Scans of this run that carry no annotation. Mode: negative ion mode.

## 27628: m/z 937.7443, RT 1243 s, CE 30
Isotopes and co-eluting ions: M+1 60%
293.277,100
485.126,97
108.473,91
282.417,86
103.445,84

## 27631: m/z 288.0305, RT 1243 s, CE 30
59.014,100
227.973,16
203.973,14
228.981,5
185.962,2
229.989,1

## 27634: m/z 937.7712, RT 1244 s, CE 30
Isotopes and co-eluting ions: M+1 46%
116.090,100
450.166,95
126.076,94
125.846,81

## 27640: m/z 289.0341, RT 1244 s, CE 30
59.014,100
228.975,15
60.017,11
204.975,9
186.964,5
192.163,3
153.005,3
203.975,3
92.014,2
172.116,2

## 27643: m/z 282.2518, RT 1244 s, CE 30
282.252,100
201.025,11
220.656,8
84.603,7
69.482,7
104.668,7
212.266,7

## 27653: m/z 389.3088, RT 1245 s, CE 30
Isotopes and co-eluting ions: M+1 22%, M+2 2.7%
59.014,100

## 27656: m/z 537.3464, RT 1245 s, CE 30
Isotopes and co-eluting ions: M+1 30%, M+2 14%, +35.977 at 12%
477.325,100
59.014,71
62.241,43
92.465,41
189.444,40
95.178,40
154.179,40
57.505,37
72.630,36

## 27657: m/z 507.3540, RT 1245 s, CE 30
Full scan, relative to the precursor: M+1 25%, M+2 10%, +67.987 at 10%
59.014,100
283.286,46
68.074,45
221.180,43
351.370,41

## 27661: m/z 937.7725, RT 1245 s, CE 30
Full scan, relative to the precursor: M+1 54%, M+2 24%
609.651,100
383.810,94
101.897,94
246.217,89

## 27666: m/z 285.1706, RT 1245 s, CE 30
59.014,100

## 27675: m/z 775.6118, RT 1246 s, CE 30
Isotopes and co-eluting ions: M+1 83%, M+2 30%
715.592,100
716.595,46
164.209,18
359.944,18
378.294,17
368.183,17
669.637,17
326.310,17
698.747,17

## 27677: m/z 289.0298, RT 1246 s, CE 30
59.014,100
204.974,12
60.017,10
228.975,10
203.974,4
186.964,3
68.978,2

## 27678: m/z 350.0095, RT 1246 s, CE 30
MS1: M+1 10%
121.029,100
59.014,24
267.514,18
87.328,14
50.149,14

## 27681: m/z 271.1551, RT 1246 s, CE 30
89.951,100

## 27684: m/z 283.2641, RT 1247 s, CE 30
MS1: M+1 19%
283.264,100
283.198,1
283.347,1
283.156,1
283.329,1

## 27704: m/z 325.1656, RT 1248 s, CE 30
325.163,100
305.119,70
89.479,68
60.514,68

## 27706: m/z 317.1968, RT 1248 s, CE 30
59.014,100
99.045,55
317.201,50
315.011,29
64.887,27

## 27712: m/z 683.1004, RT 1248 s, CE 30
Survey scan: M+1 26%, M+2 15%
302.524,100
265.675,99
92.144,97
478.430,95
419.411,93
642.828,87

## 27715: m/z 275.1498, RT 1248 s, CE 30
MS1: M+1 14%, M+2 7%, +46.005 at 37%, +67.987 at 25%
59.014,100
143.071,69
87.009,36
99.045,32
57.035,22
113.061,20
73.029,18
242.871,16
71.014,12
154.948,12
159.067,12
215.005,12
97.066,10
95.051,9
87.045,9
215.093,9
204.975,8
125.061,6

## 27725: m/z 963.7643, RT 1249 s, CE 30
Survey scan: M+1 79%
306.568,100
105.252,96

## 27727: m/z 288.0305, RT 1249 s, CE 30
59.014,100
227.973,16
203.973,15
228.980,4
185.963,2
229.988,1

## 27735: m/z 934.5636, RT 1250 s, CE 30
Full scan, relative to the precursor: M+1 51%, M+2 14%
561.994,100
536.102,96
432.915,95
116.907,87
135.104,86

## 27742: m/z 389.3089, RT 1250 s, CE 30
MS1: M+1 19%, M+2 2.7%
59.014,100

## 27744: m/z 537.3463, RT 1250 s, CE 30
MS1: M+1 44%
477.323,100
59.014,78
290.796,74
337.263,72
535.548,71
271.934,66
362.087,63
197.146,54

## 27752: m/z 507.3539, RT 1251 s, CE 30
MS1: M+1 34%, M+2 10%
59.014,100
137.837,36
262.767,35
400.592,31
198.274,30
103.522,29
125.742,28
125.499,27
55.367,27

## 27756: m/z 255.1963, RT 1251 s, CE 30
255.199,100
173.046,12

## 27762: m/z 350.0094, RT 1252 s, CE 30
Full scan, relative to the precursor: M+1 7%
121.029,100
59.014,34
308.568,29
55.783,21
65.520,21
67.030,20

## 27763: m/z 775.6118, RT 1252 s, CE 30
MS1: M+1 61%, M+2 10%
715.590,100
209.976,30
477.724,29
287.693,29
599.092,28
221.232,27
131.139,27

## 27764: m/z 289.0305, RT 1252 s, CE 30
59.014,100
228.976,11
60.017,10
204.975,9
186.962,4
229.981,3

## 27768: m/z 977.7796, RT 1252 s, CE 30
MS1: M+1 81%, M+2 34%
906.711,100
278.572,83
163.032,81

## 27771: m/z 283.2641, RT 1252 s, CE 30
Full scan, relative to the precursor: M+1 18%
283.264,100
283.197,1
283.347,1

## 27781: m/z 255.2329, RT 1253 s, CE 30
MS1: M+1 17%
255.233,100
173.080,1
233.066,1

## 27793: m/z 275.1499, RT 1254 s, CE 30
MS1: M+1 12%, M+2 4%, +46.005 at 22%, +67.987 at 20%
59.014,100
143.071,64
99.045,31
87.009,30
73.030,14
215.006,13
57.035,13
159.067,11
154.947,11
242.873,10
97.066,10
113.061,10
215.093,10
125.061,8
87.045,6
157.051,6
71.014,5
95.050,5

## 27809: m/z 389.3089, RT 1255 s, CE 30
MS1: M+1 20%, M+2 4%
59.014,100

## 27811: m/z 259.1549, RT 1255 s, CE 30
121.030,100
87.009,79
259.157,64
59.014,56
72.938,43
98.021,42
62.043,41

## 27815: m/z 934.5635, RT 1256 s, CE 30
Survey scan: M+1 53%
555.395,100
119.454,93
118.163,82

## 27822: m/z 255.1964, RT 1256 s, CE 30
255.199,100
173.046,15

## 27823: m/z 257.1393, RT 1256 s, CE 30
257.141,100
87.010,76
67.967,70

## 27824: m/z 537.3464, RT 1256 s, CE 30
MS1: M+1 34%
477.326,100
59.014,79
492.982,56
122.113,52

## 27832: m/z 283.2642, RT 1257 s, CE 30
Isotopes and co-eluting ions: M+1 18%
283.264,100
283.197,1
283.346,1
283.156,1

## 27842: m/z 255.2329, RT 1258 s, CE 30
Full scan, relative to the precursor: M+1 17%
255.233,100
211.773,1

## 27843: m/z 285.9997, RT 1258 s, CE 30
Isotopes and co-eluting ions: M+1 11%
59.014,100
71.186,10
260.406,9

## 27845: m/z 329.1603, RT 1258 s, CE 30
59.014,100
329.165,64
221.118,51
197.043,40

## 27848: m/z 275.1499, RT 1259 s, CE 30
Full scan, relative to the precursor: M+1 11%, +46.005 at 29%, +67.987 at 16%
54.664,100
118.640,92
129.186,91
84.794,91
150.651,89
154.948,88
214.579,87
72.599,83

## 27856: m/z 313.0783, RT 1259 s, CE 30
91.022,100
59.014,26
218.000,12
107.065,11

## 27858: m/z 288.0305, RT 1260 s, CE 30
59.014,100
227.973,15
203.973,15
228.981,4
185.963,2

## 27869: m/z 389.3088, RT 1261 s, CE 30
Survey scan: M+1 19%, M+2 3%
59.014,100

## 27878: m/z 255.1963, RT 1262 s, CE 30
255.199,100
173.046,14

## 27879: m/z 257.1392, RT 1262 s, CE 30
257.140,100
166.156,69

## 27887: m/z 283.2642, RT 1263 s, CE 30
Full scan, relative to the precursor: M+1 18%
283.264,100
283.198,1
283.347,1

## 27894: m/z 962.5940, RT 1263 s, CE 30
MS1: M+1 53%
221.378,100
125.551,95

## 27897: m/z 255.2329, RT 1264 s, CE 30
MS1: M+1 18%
255.233,100
255.199,6

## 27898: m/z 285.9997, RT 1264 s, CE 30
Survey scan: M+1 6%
59.014,100
225.981,11

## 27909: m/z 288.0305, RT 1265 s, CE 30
59.014,100
227.973,18
203.973,14
228.981,5
185.963,2
229.988,1

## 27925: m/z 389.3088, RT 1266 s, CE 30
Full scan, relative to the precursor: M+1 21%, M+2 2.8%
59.014,100

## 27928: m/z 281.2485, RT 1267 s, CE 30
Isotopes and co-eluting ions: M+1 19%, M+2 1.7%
281.249,100
281.184,1
281.330,1

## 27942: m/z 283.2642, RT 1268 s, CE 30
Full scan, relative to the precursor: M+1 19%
283.264,100
283.198,1
283.347,1
283.329,1

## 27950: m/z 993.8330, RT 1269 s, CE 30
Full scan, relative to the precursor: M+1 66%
848.716,100
265.047,94
957.163,92
124.546,89
126.507,88
215.458,82

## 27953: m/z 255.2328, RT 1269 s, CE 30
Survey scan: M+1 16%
255.233,100
228.008,1
94.066,1

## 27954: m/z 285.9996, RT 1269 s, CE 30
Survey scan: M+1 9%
59.014,100
225.979,18
135.935,10

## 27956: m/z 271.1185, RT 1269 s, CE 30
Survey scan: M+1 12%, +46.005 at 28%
63.685,100
155.660,99
271.116,92
66.131,91
181.527,90
110.054,87
204.595,87
101.330,86

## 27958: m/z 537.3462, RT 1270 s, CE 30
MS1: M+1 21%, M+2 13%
59.014,100
477.325,53
82.113,47
147.936,47

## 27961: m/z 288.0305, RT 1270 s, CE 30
59.014,100
227.973,16
203.973,14
228.981,5
185.962,2
229.988,1

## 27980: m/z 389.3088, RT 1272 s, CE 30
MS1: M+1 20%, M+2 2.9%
59.014,100

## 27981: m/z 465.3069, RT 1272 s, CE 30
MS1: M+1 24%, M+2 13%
59.014,100
405.286,41
354.662,17
68.910,12

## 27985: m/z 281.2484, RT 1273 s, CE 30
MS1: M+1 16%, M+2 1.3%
281.249,100
281.330,1

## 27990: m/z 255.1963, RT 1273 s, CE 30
121.148,100

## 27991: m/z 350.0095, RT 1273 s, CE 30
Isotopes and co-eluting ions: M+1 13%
121.030,100
173.765,36
211.099,29
78.064,28
56.774,28
241.377,27

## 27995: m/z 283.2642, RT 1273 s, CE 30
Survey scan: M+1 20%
283.264,100
283.198,1
283.347,1

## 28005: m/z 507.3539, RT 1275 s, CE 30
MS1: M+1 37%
59.014,100
272.850,48
409.557,48
71.131,47
169.824,46
131.602,45
121.644,45

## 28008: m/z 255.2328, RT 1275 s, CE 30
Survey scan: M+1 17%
255.233,100
68.094,1
61.000,1
162.036,1

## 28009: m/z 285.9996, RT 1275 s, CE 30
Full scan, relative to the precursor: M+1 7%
59.014,100
225.980,22
83.286,11

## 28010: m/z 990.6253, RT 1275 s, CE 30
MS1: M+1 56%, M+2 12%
110.241,100
247.536,88
106.638,87
406.724,82
252.329,80
197.119,80
611.685,78

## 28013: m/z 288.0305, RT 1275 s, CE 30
59.014,100
227.973,16
203.973,15
228.980,4
185.963,2

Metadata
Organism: Caenorhabditis elegans
Instrument: Thermo Orbitrap ID-X Tribrid
Time: day 1 adult
Method: negative mode lipidomics, C18
Material: whole worms (day 1 adults)
Genotype: wild type
Medium: NGM plates with OP50, 51 mM NaCl
Sample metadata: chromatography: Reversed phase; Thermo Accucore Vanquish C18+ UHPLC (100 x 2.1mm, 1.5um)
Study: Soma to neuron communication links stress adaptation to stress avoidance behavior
